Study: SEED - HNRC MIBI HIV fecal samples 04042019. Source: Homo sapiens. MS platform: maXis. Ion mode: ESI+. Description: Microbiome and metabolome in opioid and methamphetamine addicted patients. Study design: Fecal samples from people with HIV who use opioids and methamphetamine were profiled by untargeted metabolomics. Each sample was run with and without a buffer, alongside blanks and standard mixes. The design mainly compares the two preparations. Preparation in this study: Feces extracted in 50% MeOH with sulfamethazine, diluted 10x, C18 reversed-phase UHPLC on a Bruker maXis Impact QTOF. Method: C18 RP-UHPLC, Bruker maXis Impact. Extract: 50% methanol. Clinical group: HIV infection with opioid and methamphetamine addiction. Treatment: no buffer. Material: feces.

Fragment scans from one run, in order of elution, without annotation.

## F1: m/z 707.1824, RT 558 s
(216.9239 4);(223.0668 5);(282.2934 7);(284.8244 5);(285.0118 3);(301.0649 4);(356.0789 5);(357.0737 11);(360.0356 5);(446.7252 4);(707.1841 100)

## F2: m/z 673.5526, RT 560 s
(123.1185 6);(125.0972 6);(135.1171 5);(145.1026 5);(147.1191 6);(149.1338 9);(151.1151 4);(159.1187 5);(163.1502 5);(184.8920 6);(193.1273 7);(199.1491 6);(215.1815 14);(227.1382 5);(242.8509 4);(245.1600 10);(247.2498 4);(265.2574 4);(284.8237 5);(293.2352 4);(309.2620 49);(310.2695 7);(311.2680 6);(319.2431 6);(320.2328 4);(337.2570 29);(338.2634 12);(355.2687 100);(356.2707 31);(357.2837 9);(373.2822 12);(536.5211 14);(638.5358 4);(670.4315 42);(671.4329 7)

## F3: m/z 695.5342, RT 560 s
(184.8883 3);(693.5309 3);(695.5350 100)

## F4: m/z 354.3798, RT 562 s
(102.0917 5);(128.9555 5);(284.3006 40);(285.2994 10);(321.2357 8);(354.3787 100)

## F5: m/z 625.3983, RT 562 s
(393.9756 3);(455.9961 2);(476.0039 3);(477.9972 5);(540.0146 11);(558.0269 4);(622.0390 100);(623.0413 25);(625.4029 8)

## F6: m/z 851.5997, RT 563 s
(80.9476 1);(227.2031 2);(228.2081 3);(851.6008 100)

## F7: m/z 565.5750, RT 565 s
(80.9493 3);(184.8921 4);(242.8472 3);(281.2980 21);(282.2840 90);(283.2851 20);(284.8185 4);(299.3109 28);(300.3136 7);(301.3172 3);(309.3320 20);(310.3149 100);(311.3185 32);(327.3422 24);(328.3406 6);(342.7751 4);(565.5720 8)

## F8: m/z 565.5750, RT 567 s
(184.8906 4);(281.2993 16);(282.2840 100);(283.2870 24);(299.3089 23);(300.3136 5);(309.3294 19);(310.3156 88);(311.3176 21);(312.3215 3);(327.3406 27);(328.3463 6);(565.5696 9)

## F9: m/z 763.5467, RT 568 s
(227.2061 1);(228.2059 1);(284.8171 1);(587.5616 1);(625.4229 1);(763.5457 100)

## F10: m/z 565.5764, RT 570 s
(281.2993 17);(282.2830 100);(283.2858 20);(299.3093 23);(300.3124 5);(309.3309 17);(310.3153 93);(311.3179 22);(312.3207 3);(327.3418 17);(328.3456 5);(565.5744 8)

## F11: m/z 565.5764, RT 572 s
(281.2989 16);(282.2831 87);(283.2855 19);(284.2909 3);(299.3099 20);(300.3115 4);(309.3314 17);(310.3153 100);(311.3174 20);(327.3425 20);(328.3450 5);(565.5769 8)

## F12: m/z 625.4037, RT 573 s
(393.9784 3);(455.9934 3);(476.0005 3);(477.9971 5);(540.0141 12);(541.0197 3);(558.0273 4);(622.0389 100);(623.0416 24);(625.4026 10)

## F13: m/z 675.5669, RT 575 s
(109.1031 3);(121.1019 2);(135.1171 5);(147.1178 3);(149.1342 8);(161.1316 3);(163.1488 5);(175.1456 3);(181.1248 3);(189.1664 3);(193.1230 2);(195.1388 4);(201.1652 3);(207.1382 3);(209.1589 2);(215.1821 6);(221.1536 4);(229.1974 4);(243.1759 2);(243.2133 5);(247.1737 5);(247.2453 5);(249.1871 2);(261.1857 5);(265.2542 6);(275.2057 7);(283.2670 8);(284.8215 2);(311.2770 7);(321.2628 4);(339.2719 11);(340.2793 5);(357.2838 100);(358.2878 25);(359.2902 4);(538.5240 5)

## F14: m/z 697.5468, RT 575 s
(159.1186 4);(190.9046 4);(284.8197 3);(323.2608 8);(339.2748 3);(397.2740 3);(412.2894 6);(414.3045 8);(697.5492 100)

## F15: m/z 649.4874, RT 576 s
(128.0318 7);(208.8917 5);(284.8201 5);(407.2582 10);(421.2676 8);(516.4464 7);(562.4540 17);(563.4567 8);(588.5585 5);(631.4777 7);(634.6637 5);(647.4454 5);(649.4868 100)

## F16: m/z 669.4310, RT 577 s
(149.1342 3);(281.2537 7);(299.2607 5);(339.2752 4);(357.2823 12);(641.4535 3);(669.4258 100)

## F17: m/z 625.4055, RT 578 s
(393.9764 3);(476.0009 3);(477.9945 3);(540.0131 10);(541.0174 3);(558.0248 3);(622.0383 100);(623.0401 26);(625.4019 11)

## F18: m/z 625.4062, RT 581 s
(393.9750 4);(413.9825 2);(415.9777 2);(476.0020 2);(477.9984 5);(540.0148 11);(541.0176 3);(558.0280 4);(622.0391 100);(623.0414 27);(625.4023 11)

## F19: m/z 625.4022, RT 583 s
(331.9565 2);(393.9770 3);(455.9933 2);(476.0034 2);(477.9956 5);(540.0140 13);(541.0176 3);(558.0260 4);(622.0383 100);(623.0416 26);(625.4028 11)

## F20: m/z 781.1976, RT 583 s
(151.0470 1);(184.8924 1);(208.0355 1);(216.9274 1);(223.0662 3);(225.0592 1);(267.0032 1);(268.9971 1);(281.0576 2);(282.0576 1);(283.0534 2);(285.0143 3);(286.0142 1);(287.0155 1);(297.0862 1);(299.0665 3);(300.0706 2);(301.0681 2);(341.0197 2);(342.0211 1);(342.7766 1);(343.0213 1);(355.0761 8);(356.0757 6);(357.0723 7);(358.0707 2);(359.0376 2);(360.0355 2);(371.1081 2);(372.1105 1);(373.1012 3);(429.0942 1);(430.0938 2);(431.0934 2);(778.4864 1);(781.2002 100)

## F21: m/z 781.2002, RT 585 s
(223.0683 5);(225.0442 4);(284.8163 3);(285.0150 3);(287.0170 3);(299.0682 4);(300.0659 4);(343.7792 2);(344.7780 3);(355.0699 7);(356.0742 7);(357.0746 14);(358.0797 4);(359.0298 3);(427.3306 3);(429.0927 3);(430.0975 3);(625.4303 3);(775.4659 4);(781.2031 100)

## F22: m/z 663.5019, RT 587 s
(128.0319 5);(184.8895 2);(284.8143 3);(334.2350 2);(342.7794 3);(403.2671 2);(421.2725 10);(422.2713 3);(429.3330 5);(559.4568 2);(576.4719 9);(577.4766 3);(645.4949 5);(646.5029 2);(663.5021 100)

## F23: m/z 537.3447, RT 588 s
(184.8919 5);(282.2850 27);(283.2952 3);(284.2918 3);(299.3104 4);(311.3070 3);(346.7935 2);(355.0748 3);(356.0717 2);(499.2749 2);(537.3468 100)

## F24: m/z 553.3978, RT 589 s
(82.9432 4);(262.2593 4);(263.1997 12);(284.8149 5);(313.1855 100);(314.1874 22);(315.1810 6);(550.6320 36);(551.3584 4);(551.6385 19);(553.3975 74)

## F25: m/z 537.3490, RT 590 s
(80.9480 3);(82.9462 2);(110.0696 2);(184.8901 7);(200.9536 2);(242.8512 2);(281.3000 7);(282.2818 21);(283.2884 11);(284.2983 2);(299.3095 6);(537.3481 100)

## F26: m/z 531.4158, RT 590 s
(71.0869 6);(73.0288 13);(80.9474 12);(85.1018 15);(105.0010 100);(123.0138 8);(132.9851 5);(177.0229 5);(184.8934 15);(273.1920 8);(277.2170 6);(284.8180 6);(345.2108 13);(531.4180 5)

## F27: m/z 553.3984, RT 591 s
(80.9346 4);(80.9471 8);(184.8911 5);(185.8927 4);(284.8229 4);(313.1833 100);(314.1907 20);(315.1823 6);(550.6349 35);(551.6362 21);(553.4023 38)

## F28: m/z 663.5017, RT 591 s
(128.0309 2);(334.2401 2);(342.7775 3);(421.2746 18);(422.2752 4);(435.2910 2);(558.4696 2);(576.4685 11);(577.4708 4);(645.5029 5);(646.4964 2);(663.5015 100)

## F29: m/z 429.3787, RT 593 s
(80.9483 7);(90.9786 9);(95.0859 6);(119.0868 7);(135.0801 9);(149.0981 9);(163.1138 16);(165.0576 8);(165.0918 100);(166.0954 15);(167.0727 7);(175.1126 10);(177.0912 25);(184.8897 12);(187.1136 5);(189.1256 5);(191.1055 11);(203.1113 6);(205.1256 12);(317.2549 8);(427.3112 14);(429.3845 11)

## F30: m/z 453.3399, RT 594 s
(184.8900 16);(187.0389 100);(188.0448 15);(284.8173 5);(450.3004 13);(451.2989 7);(453.3336 14)

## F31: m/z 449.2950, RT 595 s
(149.0219 4);(184.8912 12);(187.0370 15);(242.8491 6);(344.0540 5);(364.0599 3);(449.2938 100)

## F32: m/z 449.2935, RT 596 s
(80.9475 5);(107.9689 4);(184.8906 20);(187.0367 11);(344.0484 6);(362.0665 4);(449.2937 100)

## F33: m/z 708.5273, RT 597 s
(145.1026 7);(184.8911 6);(309.2605 18);(337.2528 8);(355.2678 12);(412.2891 5);(452.2812 4);(708.5258 100)

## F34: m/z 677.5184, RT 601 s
(82.9453 1);(128.0308 2);(342.7818 1);(344.7686 1);(348.2554 3);(417.2823 2);(435.2907 14);(436.2904 3);(572.4773 2);(590.4852 16);(591.4918 5);(659.5089 5);(660.5087 1);(677.5190 100)

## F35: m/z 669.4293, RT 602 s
(80.9472 3);(158.9646 4);(184.8930 3);(216.9227 3);(218.9224 3);(284.8216 3);(321.2623 3);(339.2750 3);(342.7787 3);(414.3043 14);(415.3053 3);(669.4269 100)

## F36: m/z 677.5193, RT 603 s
(80.9493 9);(119.0869 4);(284.8177 9);(342.7771 6);(343.7765 4);(435.2897 15);(590.4895 8);(677.5210 100)

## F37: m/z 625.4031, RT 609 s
(331.9558 2);(413.9821 2);(455.9916 3);(476.0028 3);(477.9967 5);(540.0137 12);(558.0247 3);(622.0369 100);(623.0408 23);(625.4011 22)

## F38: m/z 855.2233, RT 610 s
(73.0471 2);(149.0441 2);(223.0655 6);(224.0671 2);(225.0457 2);(226.0441 1);(267.0063 2);(281.0552 4);(282.0600 2);(283.0490 2);(285.0106 2);(286.0148 2);(297.0870 2);(299.0656 9);(300.0639 3);(301.0596 2);(341.0183 3);(342.0247 4);(343.0107 3);(355.0761 22);(356.0740 15);(357.0725 14);(358.0653 3);(359.0311 4);(360.0370 5);(361.0316 5);(371.1074 5);(372.1052 4);(373.1074 5);(374.1021 1);(429.0996 6);(430.0963 3);(431.0915 5);(446.1277 1);(447.1274 2);(855.2185 100)

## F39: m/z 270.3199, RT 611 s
(100.0750 3);(186.2230 35);(187.2277 6);(270.3181 100)

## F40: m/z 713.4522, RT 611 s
(216.9262 7);(226.9548 6);(256.8290 5);(342.7759 5);(381.2984 5);(414.3039 5);(710.5444 17);(711.5394 10);(713.4556 100)
